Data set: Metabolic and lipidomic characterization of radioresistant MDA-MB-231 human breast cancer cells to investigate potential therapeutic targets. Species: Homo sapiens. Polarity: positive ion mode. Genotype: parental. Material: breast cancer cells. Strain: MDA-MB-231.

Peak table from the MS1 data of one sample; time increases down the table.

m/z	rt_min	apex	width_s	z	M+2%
792.2	1.81	1.7e4	2	-	-
592.1	1.81	2.8e4	4	-	-
508.7	1.81	2.7e4	3	-	-
585.5	1.81	2.6e4	2	-	-
782.5	1.81	2.9e4	6	-	-
627.2	1.81	2.5e4	2	-	-
628.0	1.81	2.1e4	10	-	-
806.5	1.81	1.9e4	3	-	-
1038.3	1.81	1.8e4	8	-	-
800.0	1.82	3.4e4	3	-	-
1013.8	1.82	3.3e4	5	-	-
532.2	1.82	2.9e4	4	-	-
810.5	1.82	2.7e4	6	-	-
1034.6	1.82	2.1e4	4	1	-
809.4	1.82	2.1e4	11	-	-
578.4	1.82	3.5e4	2	-	-
576.3	1.82	2.7e4	3	-	-
585.1	1.82	2.6e4	5	-	-
627.0	1.82	2.5e4	7	-	-
835.3	1.82	2.2e4	2	-	-
622.9	1.82	2.0e4	11	-	-
598.5	1.82	2.0e4	7	-	-
808.6	1.82	3.3e4	1	-	-
896.6	1.82	2.1e4	13	1	-
1037.4	1.82	1.9e4	5	-	-
796.2	1.83	2.6e4	1	-	-
816.2	1.83	2.6e4	3	-	-
1038.8	1.83	2.0e4	7	1	-
1040.3	1.83	1.7e4	4	-	-
758.4	1.83	2.9e4	1	-	-
1056.7	1.83	2.5e4	1	-	-
721.5	1.83	2.4e4	3	-	-
834.1	1.83	2.2e4	8	-	-
806.2	1.83	2.0e4	11	-	-
811.4	1.83	1.9e4	3	-	-
653.1	1.83	1.8e4	2	-	-
616.8	1.83	1.7e4	9	-	-
733.6	1.83	3.3e4	6	-	-
782.5	1.83	3.0e4	7	-	-
625.0	1.83	2.7e4	10	-	-
1034.1	1.83	2.0e4	2	-	-
1101.1	1.83	1.7e4	2	-	-
985.4	1.83	3.1e4	4	-	-
733.2	1.83	2.7e4	1	-	-
1033.5	1.83	2.0e4	6	-	-
522.2	1.83	2.0e4	6	-	-
1053.6	1.83	1.7e4	2	-	-
734.8	1.83	2.5e4	2	-	-
796.6	1.83	2.5e4	16	-	-
1102.1	1.83	2.2e4	1	-	-
625.9	1.83	2.1e4	10	-	-
680.0	1.83	1.9e4	7	-	-
823.5	1.83	1.9e4	13	-	-
825.5	1.83	1.9e4	13	-	-
1170.1	1.83	1.9e4	1	-	-
782.5	1.84	2.5e4	2	-	-
985.3	1.84	2.3e4	4	-	-
1030.8	1.84	2.2e4	1	-	-
814.9	1.84	2.1e4	2	-	-
532.4	1.84	2.0e4	1	-	-
822.7	1.84	2.0e4	3	-	-
815.4	1.84	2.0e4	2	-	-
835.7	1.84	1.7e4	2	-	-
1014.5	1.84	2.9e4	3	-	-
795.8	1.84	2.3e4	12	-	-
687.2	1.84	2.2e4	4	-	-
747.2	1.84	2.1e4	7	-	-
624.2	1.84	2.1e4	2	-	-
1027.4	1.84	1.8e4	1	-	-
842.9	1.84	1.7e4	2	1	-
594.0	1.84	3.1e4	4	-	-
808.5	1.84	3.1e4	7	-	-
626.9	1.84	2.4e4	3	-	-
748.6	1.84	1.7e4	2	-	-
480.6	1.84	1.7e4	2	-	-
775.1	1.84	2.4e4	6	-	-
721.4	1.84	2.4e4	4	-	-
831.4	1.84	2.0e4	8	-	-
642.4	1.84	1.7e4	10	-	-
508.7	1.84	2.7e4	2	-	-
791.2	1.84	1.9e4	6	1	-
703.5	1.85	2.5e4	6	-	-
776.2	1.85	2.1e4	5	-	-
590.9	1.85	2.0e4	13	-	-
896.7	1.85	2.0e4	1	-	-
747.5	1.85	1.9e4	5	-	-
1037.3	1.85	1.9e4	6	-	-
820.5	1.85	3.2e4	6	-	-
611.3	1.85	3.0e4	4	-	-
1009.8	1.85	2.8e4	4	-	-
577.6	1.85	2.5e4	2	-	-
641.2	1.85	2.2e4	6	-	-
896.0	1.85	2.1e4	2	-	-
796.3	1.85	1.9e4	2	-	-
825.4	1.85	1.8e4	5	1	-
623.2	1.85	1.8e4	4	-	-
632.3	1.85	1.8e4	4	-	-
626.2	1.85	1.7e4	2	-	-
809.0	1.85	2.4e4	4	1	-
704.4	1.85	2.3e4	5	-	-
